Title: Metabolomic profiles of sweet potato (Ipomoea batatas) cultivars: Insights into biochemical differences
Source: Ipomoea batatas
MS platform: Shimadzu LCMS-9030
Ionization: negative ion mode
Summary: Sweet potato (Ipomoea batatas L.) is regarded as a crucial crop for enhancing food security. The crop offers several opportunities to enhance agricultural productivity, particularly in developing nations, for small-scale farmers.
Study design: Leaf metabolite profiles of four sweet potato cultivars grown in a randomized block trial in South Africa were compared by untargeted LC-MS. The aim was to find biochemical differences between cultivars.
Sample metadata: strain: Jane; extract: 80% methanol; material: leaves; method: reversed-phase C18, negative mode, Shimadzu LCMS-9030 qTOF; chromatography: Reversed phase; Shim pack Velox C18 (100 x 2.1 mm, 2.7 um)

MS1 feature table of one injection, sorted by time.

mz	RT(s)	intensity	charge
593.5025	405	1.3e3	-
595.0478	405	1.3e3	-
594.7868	405	1.3e3	3
579.5932	405	1.2e3	-
578.8223	406	4.2e3	1
578.5054	406	3.8e3	1
578.6461	406	2.6e3	-
580.9270	406	2.1e3	-
574.6469	406	1.5e3	-
575.0015	406	1.3e3	-
579.7395	406	1.3e3	-
581.0301	406	1.2e3	-
579.4419	406	3.3e3	-
695.2022	406	2.2e3	1
593.9452	406	1.6e3	-
594.5229	406	1.5e3	-
574.6751	406	1.2e3	-
578.9885	406	4.5e3	-
578.7618	406	3.0e3	-
580.9747	406	2.7e3	1
595.0110	406	1.8e3	2
578.0266	406	4.4e3	3
594.5692	406	1.8e3	-
593.6999	406	1.8e3	3
580.8943	406	1.3e3	-
574.5047	406	1.3e3	-
580.1994	406	1.3e3	-
579.8019	406	2.3e3	1
594.0575	406	1.7e3	-
593.5946	406	1.5e3	-
576.9055	406	1.4e3	-
594.8769	406	1.3e3	-
577.7458	407	4.3e3	-
596.2832	407	3.5e3	-
579.9108	407	3.1e3	-
594.4574	407	1.8e3	-
580.5113	407	1.6e3	-
579.7715	407	1.4e3	-
577.5458	407	4.0e3	-
578.7330	407	3.3e3	-
579.8410	407	2.9e3	-
580.4753	407	1.8e3	-
580.9529	407	1.4e3	-
593.8398	407	2.2e3	-
565.2698	407	1.8e3	1
577.6884	408	3.8e3	-
576.9984	408	2.0e3	-
576.8517	408	1.1e3	-
579.8821	408	2.1e3	-
593.8778	408	2.0e3	3
593.7289	408	1.1e3	-
594.1433	408	2.3e3	-
597.2888	408	1.7e3	-
593.5346	408	2.2e3	-
594.5192	408	1.5e3	-
579.8541	409	3.2e3	-
593.9273	409	1.5e3	-
594.5534	409	1.5e3	-
749.3958	409	1.2e3	-
593.9831	409	2.2e3	-
594.0942	409	1.2e3	-
593.5024	409	1.1e3	-
647.2613	409	3.8e3	-
515.3231	409	2.7e3	-
594.3947	409	2.5e3	-
577.8481	409	1.9e3	-
309.1742	410	3.8e3	-
713.2438	410	3.3e3	-
731.2039	410	2.0e3	-
595.4227	410	1.3e3	-
733.1967	410	1.1e3	-
279.2326	410	1.4e3	-
615.2484	410	1.2e3	1
516.3274	410	1.2e3	-
593.4217	410	4.5e3	-
577.8311	410	2.9e3	-
577.7241	410	2.2e3	-
697.2282	410	1.7e3	-
408.2763	410	1.4e3	-
613.2998	410	1.3e3	1
717.1876	410	2.5e3	-
681.1923	410	1.1e3	-
554.2739	411	3.1e3	-
593.5168	411	1.3e3	-
593.1557	411	1.3e3	-
593.5771	411	1.2e3	-
577.8634	411	3.4e3	-
299.2591	411	1.7e3	1
576.3317	411	1.4e3	-
699.5325	411	1.4e3	-
718.1928	412	1.6e3	1
577.9942	412	2.9e3	-
577.9716	412	2.0e3	-
767.3699	412	1.9e3	-
569.2742	412	2.0e3	1
654.3800	412	2.0e3	1
699.5158	412	1.4e3	-
579.3918	413	4.1e3	-
689.3539	413	4.0e3	1
579.9125	413	1.4e3	-
701.3875	413	4.2e3	1
771.3128	413	3.0e3	1
555.2715	413	1.5e3	-
579.8733	413	1.2e3	-
576.1999	413	2.7e3	-
577.5562	414	1.9e3	-
578.0064	414	2.0e3	2
542.2510	414	3.5e3	-
751.3540	414	1.2e3	-
577.5126	414	1.7e3	-
544.2654	414	1.3e3	-
578.2344	414	1.5e3	-
566.3376	415	2.2e3	1
507.3088	415	1.1e3	-
605.2288	415	2.2e3	-
474.4120	415	1.9e3	-
594.3899	415	1.2e3	-
474.3822	415	2.6e3	-
279.1638	415	2.2e3	-
578.3783	415	1.5e3	-
543.2550	415	1.2e3	-
554.3025	415	2.2e3	1
650.2783	415	1.6e3	1
578.1798	416	3.3e3	-
561.4652	416	2.2e3	-
577.9026	416	1.9e3	-
474.3952	416	3.3e3	-
578.0612	416	2.5e3	-
578.1548	416	2.1e3	-
594.3999	416	1.8e3	-
593.1566	416	1.7e3	-
561.4767	416	1.7e3	-
636.2621	416	2.4e3	1
573.2905	416	1.8e3	1
577.0726	416	2.3e3	-
579.1595	416	1.7e3	-
594.1071	416	1.5e3	3
577.5930	416	2.5e3	-
577.6788	416	2.1e3	-
561.4497	416	1.3e3	-
578.3870	417	2.3e3	-
577.5249	417	2.7e3	-
578.9739	417	2.4e3	-
577.7705	417	1.3e3	-
578.0960	417	2.2e3	-
431.4478	417	1.4e3	-
577.8472	418	1.6e3	-
577.9579	418	1.3e3	-
952.4985	418	1.1e3	-
593.1487	418	2.8e3	-
594.1714	418	1.3e3	-
432.3623	418	1.1e3	-
431.6893	418	2.1e3	-
561.4608	418	1.9e3	-
951.5578	418	1.8e3	-
431.5502	418	1.3e3	-
578.4121	418	3.4e3	-
906.4929	418	1.6e3	-
594.4318	418	1.6e3	2
515.7015	418	1.4e3	2
577.5384	418	1.3e3	-
621.2386	418	1.1e3	-
532.1488	418	2.1e3	-
431.5152	418	1.1e3	-
950.5550	419	3.3e3	-
593.1798	419	2.6e3	-
593.4435	419	2.5e3	-
577.5173	419	2.1e3	-
506.2615	419	1.8e3	-
593.3939	419	1.3e3	-
431.8442	419	1.1e3	-
432.3315	419	2.2e3	-
529.1975	419	1.5e3	-
577.4153	419	4.3e3	-
578.8620	419	1.2e3	-
499.2694	420	1.9e3	-
577.8284	420	1.7e3	-
578.3959	420	1.6e3	-
863.4506	420	3.9e3	1
543.1468	420	2.1e3	1
593.5371	420	1.2e3	-
431.9596	420	1.2e3	2
533.1481	420	1.2e3	-
512.2775	420	1.2e3	-
431.5997	420	1.1e3	-
431.5649	420	1.2e3	-
511.2745	421	3.7e3	-
885.4319	421	1.5e3	-
875.4497	421	1.3e3	1
384.2761	421	1.7e3	-
431.4462	421	1.3e3	-
432.0062	421	1.3e3	-
511.2085	421	2.1e3	-
432.3460	421	1.1e3	3
527.2998	422	1.3e3	-
431.7908	422	1.1e3	-
593.1253	422	1.1e3	-
432.3326	422	2.1e3	-
538.3324	422	2.7e3	-
515.2000	422	2.2e3	-
567.1966	422	1.6e3	1
295.2279	422	2.8e3	1
593.4439	422	1.5e3	-
432.3609	422	1.3e3	-
500.2121	423	2.4e3	1
431.3463	423	3.4e3	-
431.7345	423	1.3e3	-
519.2732	423	1.7e3	-
450.2634	423	1.2e3	-
869.3750	424	2.7e3	-
564.4712	424	1.3e3	-
632.3192	425	2.0e3	1
764.5281	425	2.5e3	-
420.2247	425	1.3e3	-
762.5298	425	2.1e3	-
766.5262	425	1.9e3	-
702.3596	425	1.7e3	-
556.3009	425	1.2e3	-
531.3183	426	2.7e3	1
463.2476	426	1.5e3	-
701.3556	427	3.4e3	-
313.1671	427	1.6e3	-
595.4366	428	3.1e3	-
596.0165	428	1.9e3	-
580.4128	428	1.4e3	-
595.5903	428	1.3e3	-
595.8161	428	1.4e3	-
595.5213	428	1.1e3	-
621.2371	428	2.3e3	-
579.1900	428	1.5e3	-
596.4530	428	3.6e3	-
595.1960	428	3.3e3	-
580.1566	429	2.4e3	-
596.2138	429	2.5e3	-
596.0566	429	2.2e3	-
596.9204	429	1.9e3	-
595.9688	429	2.1e3	-
595.9187	429	1.7e3	-
749.2228	429	1.3e3	-
597.4096	429	1.9e3	-
397.2271	429	3.3e3	-
597.4441	429	1.6e3	-
275.1687	429	1.6e3	-
870.3780	429	1.4e3	-
431.3324	429	1.3e3	-
595.5403	430	2.3e3	-
596.8659	430	2.2e3	-
596.4113	430	2.9e3	-
596.1987	430	2.6e3	-
597.4673	430	2.4e3	-
595.8365	430	2.4e3	-
697.2174	430	2.2e3	-
595.6484	430	2.1e3	2
596.8968	430	2.3e3	-
596.6056	431	1.4e3	-
375.1851	431	1.3e3	-
563.3443	431	2.4e3	-
595.5788	431	2.3e3	-
596.5448	431	2.2e3	-
595.7348	431	1.9e3	-
597.5972	431	1.3e3	-
540.3323	431	1.3e3	-
279.1647	431	1.2e3	-
597.0067	431	2.5e3	-
597.0680	431	2.1e3	-
596.0881	431	2.0e3	-
595.9491	431	1.8e3	-
637.2405	431	1.1e3	-
312.1720	431	4.1e3	-
596.0228	431	1.9e3	-
596.6292	431	1.4e3	-
579.6201	431	1.1e3	-
579.1547	431	4.0e3	-
595.5075	431	2.3e3	-
596.1105	431	2.0e3	-
595.8622	431	1.9e3	-
596.9193	432	3.3e3	-
596.9487	432	2.1e3	-
580.1800	432	1.2e3	-
595.9225	432	2.9e3	3
596.1692	432	2.8e3	-
596.8045	432	2.0e3	-
580.4421	432	1.9e3	-
596.9790	432	3.1e3	-
271.2280	432	2.0e3	-
596.8329	433	1.8e3	-
598.1300	433	1.2e3	-
579.5435	433	1.2e3	-
595.7488	433	2.0e3	2
596.5178	433	1.3e3	-
581.4096	433	1.2e3	-
596.6862	433	1.2e3	-
580.1222	433	1.1e3	-
579.1468	433	3.1e3	-
596.2315	433	2.2e3	-
595.8048	433	2.1e3	-
597.0351	433	2.1e3	2
596.1287	433	1.7e3	-
596.6927	433	1.1e3	-
595.6806	433	3.0e3	-
579.1980	433	2.1e3	-
596.5942	433	1.7e3	-
598.0066	433	1.1e3	-
580.1414	434	1.7e3	-
580.0928	434	1.4e3	-
665.2830	434	1.9e3	-
596.7436	434	1.8e3	-
595.0916	434	1.5e3	-
597.5621	434	1.2e3	2
596.2167	434	2.4e3	2
715.2519	434	2.2e3	1
648.2766	434	1.7e3	-
595.9833	434	1.6e3	-
579.0963	434	1.1e3	-
595.8946	434	1.8e3	-
597.9049	434	1.1e3	-
596.0374	434	2.1e3	-
580.4297	434	2.0e3	-
799.2530	434	1.1e3	-
596.0802	435	2.4e3	-
653.2483	435	1.9e3	-
579.4480	435	2.8e3	-
735.2088	435	1.9e3	-
596.5730	435	1.7e3	-
596.7754	435	1.6e3	-
597.1403	435	1.5e3	-
731.2652	436	2.9e3	1
805.2102	436	1.1e3	1
597.2366	436	1.7e3	-
595.6118	436	1.4e3	-
580.4135	436	1.3e3	-
596.0025	436	2.0e3	-
567.2855	436	1.5e3	-
579.4125	436	1.5e3	-
596.1829	437	1.7e3	-
132.9230	437	1.8e3	-
425.2705	437	1.3e3	-
100.9331	437	4.2e3	-
425.1481	437	3.8e3	1
595.5546	437	3.1e3	-
809.4996	437	2.0e3	1
422.2306	437	1.4e3	-
596.0160	437	1.3e3	-
719.2596	437	1.2e3	-
434.0531	437	1.1e3	-
569.2117	437	2.3e3	1
406.1460	437	1.8e3	1
434.1893	437	1.3e3	-
477.7892	437	1.2e3	-
596.4342	438	2.4e3	-
144.9231	438	2.1e3	-
595.9314	438	1.7e3	-
657.3685	438	1.6e3	1
433.4372	438	1.5e3	-
117.9282	438	1.4e3	-
476.4916	438	1.3e3	-
595.1791	438	3.9e3	-
476.5118	438	2.9e3	-
445.3865	438	2.9e3	-
441.2536	438	2.9e3	-
464.1515	438	2.0e3	1
475.2634	438	1.7e3	-
279.1678	438	1.4e3	-
477.7634	438	1.2e3	-
323.1895	438	1.1e3	-
434.3429	438	3.0e3	-
395.2213	438	2.1e3	-
485.2793	438	1.8e3	-
477.8174	438	1.7e3	-
612.2539	438	1.4e3	-
476.5681	438	1.2e3	-
434.6520	438	1.2e3	-
595.1723	438	3.9e3	-
433.5286	438	2.0e3	1
375.1479	438	1.5e3	-
434.7538	438	1.4e3	-
477.3968	439	3.8e3	-
434.3697	439	2.0e3	3
566.3475	439	1.7e3	-
433.7629	439	1.7e3	-
476.8252	439	1.5e3	-
433.8157	439	1.5e3	-
596.0477	439	1.4e3	-
450.2683	439	1.4e3	-
477.5080	439	1.2e3	-
476.6252	439	1.1e3	-
595.4891	439	1.1e3	-
433.4619	439	2.8e3	-
579.2085	439	2.2e3	-
433.7040	439	1.9e3	-
433.8934	439	1.6e3	-
447.7251	439	1.4e3	-
581.2118	439	2.0e3	-
433.9745	439	1.5e3	2
433.8589	439	1.5e3	-
434.6264	439	1.3e3	-
552.1362	439	1.3e3	-
434.7263	439	1.2e3	-
545.2725	439	3.4e3	1
436.2448	439	1.9e3	-
